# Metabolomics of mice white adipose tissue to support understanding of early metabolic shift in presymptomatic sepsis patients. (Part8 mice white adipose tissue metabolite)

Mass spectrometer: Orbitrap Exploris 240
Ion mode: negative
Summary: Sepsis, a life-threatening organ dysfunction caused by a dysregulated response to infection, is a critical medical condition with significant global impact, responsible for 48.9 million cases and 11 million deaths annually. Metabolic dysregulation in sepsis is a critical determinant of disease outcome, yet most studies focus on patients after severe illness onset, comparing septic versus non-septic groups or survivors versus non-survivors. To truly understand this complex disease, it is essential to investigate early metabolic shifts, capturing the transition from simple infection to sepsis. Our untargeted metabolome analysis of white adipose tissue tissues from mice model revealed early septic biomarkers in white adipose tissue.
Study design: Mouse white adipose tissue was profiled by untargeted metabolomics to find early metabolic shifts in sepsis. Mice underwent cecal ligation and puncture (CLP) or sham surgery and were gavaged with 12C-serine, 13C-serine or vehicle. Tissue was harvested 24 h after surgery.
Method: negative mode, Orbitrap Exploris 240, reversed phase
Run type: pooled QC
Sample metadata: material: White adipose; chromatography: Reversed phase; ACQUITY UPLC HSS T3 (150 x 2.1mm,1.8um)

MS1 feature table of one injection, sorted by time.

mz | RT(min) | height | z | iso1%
524.775 | 8.64 | 4.3e4 | - | -
155.897 | 8.64 | 4.2e4 | - | -
175.961 | 8.64 | 4.1e4 | - | -
266.896 | 8.64 | 3.6e4 | - | -
455.787 | 8.64 | 3.2e4 | - | -
598.780 | 8.64 | 3.2e4 | - | -
388.874 | 8.66 | 1.3e5 | - | -
207.976 | 8.66 | 6.0e4 | - | -
310.857 | 8.66 | 5.7e4 | - | -
302.874 | 8.66 | 3.4e4 | - | -
218.952 | 8.66 | 3.3e4 | - | -
182.902 | 8.66 | 3.3e4 | - | -
157.899 | 8.67 | 2.1e5 | - | -
219.863 | 8.67 | 1.5e5 | - | -
214.867 | 8.67 | 1.2e5 | - | -
586.818 | 8.67 | 6.2e4 | - | -
141.913 | 8.67 | 4.5e4 | - | -
390.872 | 8.67 | 4.1e4 | - | -
576.862 | 8.67 | 4.1e4 | - | -
221.842 | 8.67 | 4.0e4 | - | -
556.720 | 8.67 | 3.5e4 | - | -
129.867 | 8.68 | 1.5e5 | - | -
123.878 | 8.68 | 9.2e4 | - | -
136.902 | 8.68 | 7.2e4 | - | -
200.859 | 8.68 | 6.3e4 | - | -
184.890 | 8.68 | 4.8e4 | - | -
192.890 | 8.68 | 4.1e4 | - | -
624.754 | 8.68 | 3.5e4 | - | -
171.947 | 8.68 | 3.4e4 | - | -
310.931 | 8.69 | 9.1e4 | - | -
458.161 | 8.69 | 6.8e4 | - | -
471.837 | 8.69 | 6.7e4 | - | -
458.862 | 8.69 | 4.6e4 | - | -
541.823 | 8.69 | 4.2e4 | - | -
672.780 | 8.69 | 3.5e4 | - | -
216.883 | 8.70 | 7.2e4 | - | -
592.837 | 8.70 | 7.0e4 | - | -
508.874 | 8.70 | 4.9e4 | - | -
474.781 | 8.70 | 4.7e4 | - | -
604.792 | 8.70 | 4.5e4 | - | -
410.812 | 8.70 | 3.4e4 | - | -
394.817 | 8.70 | 3.4e4 | - | -
125.899 | 8.71 | 7.7e4 | - | -
594.838 | 8.71 | 3.4e4 | - | -
158.893 | 8.71 | 3.3e4 | - | -
355.849 | 8.71 | 3.2e4 | - | -
333.865 | 8.71 | 3.2e4 | - | -
219.951 | 8.72 | 7.3e4 | - | -
210.867 | 8.72 | 6.2e4 | - | -
514.894 | 8.72 | 5.8e4 | - | -
330.899 | 8.72 | 4.0e4 | - | -
573.789 | 8.72 | 3.6e4 | - | -
624.707 | 8.72 | 3.5e4 | - | -
263.866 | 8.72 | 3.4e4 | - | -
534.805 | 8.73 | 1.5e5 | - | -
165.933 | 8.73 | 5.0e4 | - | -
660.824 | 8.73 | 4.4e4 | - | -
294.880 | 8.73 | 4.3e4 | - | -
678.797 | 8.73 | 3.3e4 | - | -
164.895 | 8.73 | 3.1e4 | - | -
213.873 | 8.74 | 8.9e4 | - | -
178.911 | 8.74 | 7.5e4 | - | -
148.919 | 8.74 | 6.2e4 | - | -
523.774 | 8.74 | 5.3e4 | - | -
305.860 | 8.74 | 4.3e4 | - | -
83.931 | 8.74 | 3.4e4 | - | -
766.695 | 8.74 | 3.3e4 | - | -
223.902 | 8.75 | 9.2e4 | - | -
484.789 | 8.75 | 8.3e4 | - | -
292.869 | 8.75 | 5.5e4 | - | -
212.882 | 8.75 | 5.5e4 | - | -
257.919 | 8.75 | 4.1e4 | - | -
204.897 | 8.75 | 4.1e4 | - | -
426.829 | 8.75 | 3.7e4 | - | -
233.890 | 8.75 | 3.5e4 | - | -
403.849 | 8.75 | 3.2e4 | - | -
98.907 | 8.78 | 5.7e4 | - | -
609.251 | 8.79 | 1.9e5 | - | -
615.268 | 8.79 | 1.8e5 | - | -
549.202 | 8.79 | 1.4e5 | - | -
390.907 | 8.79 | 1.1e5 | - | -
669.160 | 8.79 | 8.3e4 | - | -
683.255 | 8.79 | 7.1e4 | - | -
725.148 | 8.80 | 2.1e5 | 1 | 43
703.166 | 8.80 | 1.7e5 | - | -
565.239 | 8.80 | 1.5e5 | - | -
560.182 | 8.80 | 1.5e5 | - | -
715.201 | 8.80 | 1.5e5 | 1 | 55
572.147 | 8.80 | 1.3e5 | - | -
695.212 | 8.80 | 1.1e5 | - | -
761.198 | 8.80 | 1.1e5 | - | -
203.074 | 8.80 | 8.9e4 | - | -
217.952 | 8.80 | 8.8e4 | - | -
615.195 | 8.80 | 7.5e4 | - | -
189.940 | 8.80 | 7.4e4 | - | -
755.180 | 8.80 | 6.7e4 | - | -
134.047 | 8.80 | 4.5e4 | - | -
501.202 | 8.81 | 2.1e5 | - | -
822.613 | 8.81 | 2.0e5 | - | -
527.275 | 8.81 | 1.8e5 | - | -
188.942 | 8.81 | 1.8e5 | - | -
620.222 | 8.81 | 1.7e5 | 1 | 43
494.228 | 8.81 | 1.6e5 | - | -
647.206 | 8.81 | 1.5e5 | - | -
751.513 | 8.81 | 1.4e5 | - | -
509.235 | 8.81 | 1.3e5 | - | -
554.195 | 8.81 | 1.3e5 | - | -
677.461 | 8.81 | 1.3e5 | - | -
561.232 | 8.81 | 1.2e5 | - | -
551.198 | 8.81 | 1.2e5 | - | -
944.518 | 8.81 | 1.2e5 | 1 | 82
833.539 | 8.81 | 1.2e5 | - | -
455.313 | 8.81 | 1.1e5 | - | -
143.952 | 8.81 | 1.1e5 | - | -
569.306 | 8.81 | 1.0e5 | - | -
495.267 | 8.81 | 1.0e5 | - | -
687.194 | 8.81 | 1.0e5 | - | -
131.944 | 8.81 | 1.0e5 | - | -
293.178 | 8.81 | 9.9e4 | - | -
666.226 | 8.81 | 9.5e4 | - | -
564.198 | 8.81 | 9.2e4 | - | -
102.828 | 8.81 | 8.3e4 | - | -
186.113 | 8.81 | 8.2e4 | - | -
530.204 | 8.81 | 8.0e4 | - | -
114.329 | 8.81 | 7.3e4 | - | -
948.483 | 8.81 | 7.2e4 | - | -
574.145 | 8.81 | 7.2e4 | - | -
705.168 | 8.81 | 6.9e4 | - | -
444.879 | 8.81 | 6.6e4 | - | -
518.309 | 8.81 | 6.0e4 | - | -
357.911 | 8.81 | 6.0e4 | - | -
380.922 | 8.81 | 5.9e4 | - | -
136.863 | 8.82 | 1.9e5 | - | -
555.195 | 8.82 | 1.8e5 | 1 | 52
353.200 | 8.82 | 1.1e5 | - | -
469.264 | 8.82 | 1.1e5 | - | -
555.239 | 8.82 | 1.1e5 | - | -
936.517 | 8.82 | 1.1e5 | - | -
793.135 | 8.82 | 1.0e5 | - | -
509.205 | 8.82 | 1.0e5 | - | -
248.922 | 8.82 | 9.5e4 | - | -
185.947 | 8.82 | 9.1e4 | - | -
146.966 | 8.82 | 9.0e4 | - | -
562.181 | 8.82 | 7.2e4 | - | -
186.934 | 8.82 | 6.8e4 | - | -
629.220 | 8.82 | 6.4e4 | - | -
559.176 | 8.83 | 2.1e5 | - | -
403.953 | 8.83 | 1.9e5 | - | -
229.937 | 8.83 | 1.1e5 | - | -
647.132 | 8.83 | 1.0e5 | - | -
677.238 | 8.83 | 8.8e4 | - | -
611.155 | 8.83 | 6.8e4 | - | -
141.936 | 8.83 | 5.1e4 | - | -
624.215 | 8.84 | 2.0e5 | - | -
384.161 | 8.84 | 1.7e5 | - | -
255.929 | 8.84 | 1.5e5 | - | -
157.931 | 8.84 | 1.1e5 | - | -
455.187 | 8.84 | 1.0e5 | - | -
692.204 | 8.84 | 7.6e4 | - | -
412.192 | 8.84 | 7.4e4 | - | -
297.925 | 8.84 | 5.1e4 | - | -
349.867 | 8.84 | 4.9e4 | - | -
569.206 | 8.85 | 1.7e5 | - | -
446.161 | 8.85 | 1.7e5 | - | -
394.152 | 8.85 | 1.3e5 | - | -
436.132 | 8.85 | 1.2e5 | - | -
445.149 | 8.85 | 7.5e4 | - | -
147.947 | 8.85 | 3.7e4 | - | -
130.984 | 8.85 | 3.3e4 | - | -
133.906 | 8.86 | 1.2e5 | - | -
377.162 | 8.86 | 9.0e4 | - | -
219.950 | 8.86 | 8.2e4 | - | -
175.961 | 8.86 | 4.2e4 | - | -
384.873 | 8.86 | 4.0e4 | - | -
288.937 | 8.86 | 3.2e4 | - | -
327.831 | 8.87 | 5.4e4 | - | -
302.874 | 8.87 | 3.6e4 | - | -
519.778 | 8.89 | 3.7e4 | - | -
325.907 | 8.89 | 3.2e4 | - | -
212.921 | 8.90 | 4.0e4 | - | -
264.889 | 8.90 | 3.2e4 | - | -
508.874 | 8.91 | 4.6e4 | - | -
233.890 | 8.91 | 4.0e4 | - | -
147.939 | 8.91 | 3.3e4 | - | -
362.941 | 8.92 | 5.3e4 | - | -
178.904 | 8.92 | 3.4e4 | - | -
556.816 | 8.92 | 3.4e4 | - | -
117.000 | 8.92 | 3.2e4 | - | -
159.887 | 8.92 | 3.2e4 | - | -
518.041 | 8.93 | 1.1e5 | 1 | 45
576.027 | 8.93 | 5.5e4 | - | -
260.917 | 8.93 | 3.9e4 | - | -
458.862 | 8.93 | 3.4e4 | - | -
256.868 | 8.93 | 3.3e4 | - | -
530.024 | 8.94 | 2.0e5 | - | -
600.008 | 8.94 | 1.7e5 | 1 | 39
511.962 | 8.94 | 1.3e5 | - | -
513.960 | 8.94 | 1.3e5 | - | -
503.067 | 8.94 | 1.0e5 | - | -
200.859 | 8.94 | 9.2e4 | - | -
183.856 | 8.94 | 7.7e4 | - | -
519.996 | 8.94 | 7.3e4 | - | -
549.011 | 8.94 | 4.9e4 | - | -
174.926 | 8.94 | 4.8e4 | - | -
576.862 | 8.94 | 3.7e4 | - | -
398.887 | 8.94 | 3.5e4 | - | -
410.812 | 8.94 | 3.2e4 | - | -
284.878 | 8.94 | 3.1e4 | - | -
390.872 | 8.95 | 5.0e4 | - | -
624.754 | 8.95 | 4.2e4 | - | -
149.004 | 8.95 | 4.0e4 | - | -
126.874 | 8.95 | 3.9e4 | - | -
171.886 | 8.95 | 3.8e4 | - | -
274.960 | 8.95 | 3.7e4 | - | -
611.717 | 8.95 | 3.3e4 | - | -
457.099 | 8.96 | 1.1e5 | - | -
525.087 | 8.96 | 8.7e4 | - | -
102.934 | 8.96 | 8.0e4 | - | -
384.874 | 8.96 | 4.6e4 | - | -
294.869 | 8.96 | 4.0e4 | - | -
321.872 | 8.96 | 3.8e4 | - | -
165.844 | 8.96 | 3.6e4 | - | -
477.778 | 8.96 | 3.1e4 | - | -
223.901 | 8.97 | 1.3e5 | - | -
219.950 | 8.97 | 1.1e5 | - | -
396.146 | 8.97 | 1.0e5 | - | -
593.074 | 8.97 | 7.5e4 | - | -
209.919 | 8.97 | 4.9e4 | - | -
515.131 | 8.97 | 4.9e4 | - | -
402.867 | 8.97 | 4.9e4 | - | -
594.838 | 8.97 | 3.3e4 | - | -
447.144 | 8.98 | 1.1e5 | - | -
661.062 | 8.98 | 6.1e4 | - | -
127.942 | 8.98 | 4.5e4 | - | -
305.870 | 8.98 | 4.0e4 | - | -
474.192 | 8.98 | 3.3e4 | - | -
519.778 | 8.98 | 3.2e4 | - | -
394.818 | 9.01 | 3.4e4 | - | -
539.826 | 9.01 | 3.4e4 | - | -
338.874 | 9.02 | 1.9e5 | - | -
525.808 | 9.02 | 1.5e5 | - | -
498.785 | 9.02 | 1.4e5 | - | -
222.901 | 9.02 | 5.8e4 | - | -
158.939 | 9.02 | 4.9e4 | - | -
262.858 | 9.02 | 4.7e4 | - | -
124.891 | 9.02 | 4.5e4 | - | -
147.935 | 9.02 | 4.1e4 | - | -
75.009 | 9.02 | 3.6e4 | - | -
451.808 | 9.02 | 3.3e4 | - | -
293.179 | 9.04 | 4.6e4 | - | -
238.858 | 9.04 | 3.9e4 | - | -
489.825 | 9.04 | 3.6e4 | - | -
418.130 | 9.05 | 1.6e5 | - | -
398.072 | 9.05 | 1.0e5 | - | -
410.098 | 9.05 | 7.1e4 | - | -
235.858 | 9.05 | 6.4e4 | - | -
400.069 | 9.06 | 7.3e4 | - | -
431.107 | 9.06 | 6.7e4 | - | -
175.962 | 9.06 | 4.7e4 | - | -
327.906 | 9.06 | 3.6e4 | - | -
505.244 | 9.06 | 3.6e4 | - | -
92.920 | 9.07 | 9.3e4 | - | -
417.208 | 9.07 | 6.8e4 | - | -
438.178 | 9.07 | 6.3e4 | - | -
421.188 | 9.07 | 6.1e4 | - | -
199.887 | 9.07 | 6.0e4 | - | -
489.174 | 9.07 | 5.8e4 | - | -
490.169 | 9.07 | 5.7e4 | - | -
480.140 | 9.07 | 5.6e4 | - | -
492.167 | 9.07 | 5.4e4 | - | -
498.104 | 9.07 | 5.0e4 | - | -
508.086 | 9.07 | 4.2e4 | - | -
152.978 | 9.07 | 4.2e4 | - | -
458.862 | 9.07 | 3.9e4 | - | -
514.148 | 9.08 | 1.7e5 | - | -
482.138 | 9.08 | 1.4e5 | - | -
738.023 | 9.08 | 9.0e4 | - | -
550.125 | 9.08 | 8.2e4 | - | -
593.100 | 9.08 | 6.1e4 | - | -
455.188 | 9.08 | 5.9e4 | - | -
510.083 | 9.08 | 5.6e4 | - | -
383.221 | 9.08 | 5.4e4 | - | -
434.137 | 9.08 | 5.1e4 | - | -
508.135 | 9.08 | 4.9e4 | - | -
444.166 | 9.08 | 4.5e4 | - | -
342.854 | 9.08 | 3.6e4 | - | -
147.939 | 9.08 | 3.6e4 | - | -
582.136 | 9.08 | 3.6e4 | - | -
727.994 | 9.08 | 3.6e4 | - | -
517.779 | 9.09 | 4.7e4 | - | -
186.934 | 9.09 | 4.1e4 | - | -
484.135 | 9.09 | 3.5e4 | - | -
305.910 | 9.09 | 3.2e4 | - | -
155.897 | 9.10 | 5.4e4 | - | -
222.901 | 9.12 | 3.9e4 | - | -
288.937 | 9.12 | 3.8e4 | - | -
541.824 | 9.12 | 3.7e4 | - | -
518.832 | 9.12 | 3.2e4 | - | -
604.792 | 9.13 | 5.6e4 | - | -
530.792 | 9.13 | 3.2e4 | - | -
532.220 | 9.14 | 2.0e5 | 1 | 37
542.249 | 9.14 | 1.5e5 | 1 | 42
555.226 | 9.14 | 5.6e4 | - | -
545.198 | 9.14 | 5.0e4 | - | -
388.890 | 9.14 | 3.5e4 | - | -
522.192 | 9.15 | 9.6e4 | - | -
324.908 | 9.15 | 3.3e4 | - | -
143.932 | 9.16 | 3.5e4 | - | -
673.742 | 9.16 | 3.3e4 | - | -
173.876 | 9.16 | 3.2e4 | - | -
355.850 | 9.17 | 3.7e4 | - | -
330.827 | 9.17 | 3.6e4 | - | -
556.720 | 9.17 | 3.2e4 | - | -
189.889 | 9.17 | 3.1e4 | - | -
557.202 | 9.18 | 9.5e4 | - | -
241.914 | 9.18 | 4.4e4 | - | -
248.922 | 9.18 | 3.4e4 | - | -
292.883 | 9.18 | 3.2e4 | - | -
624.706 | 9.18 | 3.1e4 | - | -
489.214 | 9.19 | 1.7e5 | - | -
133.907 | 9.19 | 1.7e5 | - | -
506.205 | 9.19 | 9.2e4 | - | -
567.157 | 9.19 | 7.6e4 | - | -
635.145 | 9.19 | 5.2e4 | - | -
227.901 | 9.19 | 4.0e4 | - | -
89.941 | 9.19 | 3.5e4 | - | -
192.890 | 9.19 | 3.4e4 | - | -
132.923 | 9.19 | 3.3e4 | - | -
223.951 | 9.19 | 3.3e4 | - | -
102.933 | 9.20 | 6.7e4 | - | -
462.878 | 9.20 | 6.6e4 | - | -
416.150 | 9.20 | 4.9e4 | - | -
251.938 | 9.20 | 4.7e4 | - | -
406.121 | 9.20 | 4.7e4 | - | -
573.789 | 9.20 | 3.8e4 | - | -
158.893 | 9.20 | 3.3e4 | - | -
271.228 | 9.21 | 4.1e4 | - | -
147.939 | 9.21 | 3.8e4 | - | -
214.926 | 9.21 | 3.5e4 | - | -
174.951 | 9.21 | 3.2e4 | - | -
198.932 | 9.22 | 5.0e4 | - | -
231.871 | 9.22 | 4.3e4 | - | -
302.874 | 9.22 | 3.8e4 | - | -
223.901 | 9.24 | 9.8e4 | - | -
133.904 | 9.24 | 3.2e4 | - | -
520.162 | 9.25 | 6.4e4 | - | -
100.953 | 9.25 | 3.4e4 | - | -
159.887 | 9.25 | 3.2e4 | - | -
373.204 | 9.26 | 1.4e5 | - | -
418.130 | 9.26 | 1.0e5 | - | -
447.092 | 9.26 | 7.6e4 | - | -
431.107 | 9.26 | 7.5e4 | - | -
402.066 | 9.26 | 6.5e4 | - | -
436.046 | 9.26 | 5.1e4 | - | -
445.092 | 9.26 | 5.1e4 | - | -
461.178 | 9.26 | 4.7e4 | - | -
472.072 | 9.26 | 4.1e4 | - | -
407.879 | 9.26 | 4.0e4 | - | -
690.749 | 9.26 | 3.5e4 | - | -
403.849 | 9.26 | 3.2e4 | - | -
709.991 | 9.27 | 1.8e5 | 1 | 26
421.079 | 9.27 | 1.7e5 | - | -
480.103 | 9.27 | 1.3e5 | - | -
510.133 | 9.27 | 1.1e5 | - | -
699.962 | 9.27 | 1.0e5 | - | -
564.060 | 9.27 | 7.6e4 | - | -
423.075 | 9.27 | 5.8e4 | - | -
470.074 | 9.27 | 5.5e4 | - | -
444.093 | 9.27 | 4.7e4 | - | -
349.867 | 9.27 | 4.7e4 | - | -
434.049 | 9.27 | 4.4e4 | - | -
342.854 | 9.27 | 4.0e4 | - | -
417.850 | 9.27 | 3.8e4 | - | -
174.926 | 9.27 | 3.8e4 | - | -
482.100 | 9.27 | 3.5e4 | - | -
404.954 | 9.27 | 3.4e4 | - | -
444.879 | 9.27 | 3.2e4 | - | -
754.740 | 9.28 | 6.7e4 | - | -
256.921 | 9.28 | 3.8e4 | - | -
309.174 | 9.28 | 3.8e4 | - | -
172.894 | 9.29 | 4.9e4 | - | -
414.851 | 9.29 | 3.5e4 | - | -
365.885 | 9.29 | 3.1e4 | - | -
250.145 | 9.30 | 9.0e4 | - | -
654.805 | 9.30 | 4.3e4 | - | -
464.803 | 9.30 | 4.0e4 | - | -
778.711 | 9.31 | 3.8e4 | - | -
860.677 | 9.31 | 3.7e4 | - | -
147.942 | 9.31 | 3.3e4 | - | -
208.977 | 9.31 | 3.2e4 | - | -
744.784 | 9.31 | 3.1e4 | - | -
371.291 | 9.32 | 5.4e4 | - | -
452.923 | 9.32 | 3.5e4 | - | -
488.778 | 9.32 | 3.5e4 | - | -
284.878 | 9.32 | 3.3e4 | - | -
179.903 | 9.32 | 3.1e4 | - | -
104.929 | 9.33 | 4.2e4 | - | -
318.798 | 9.33 | 4.2e4 | - | -
538.826 | 9.33 | 3.8e4 | - | -
141.868 | 9.33 | 3.7e4 | - | -
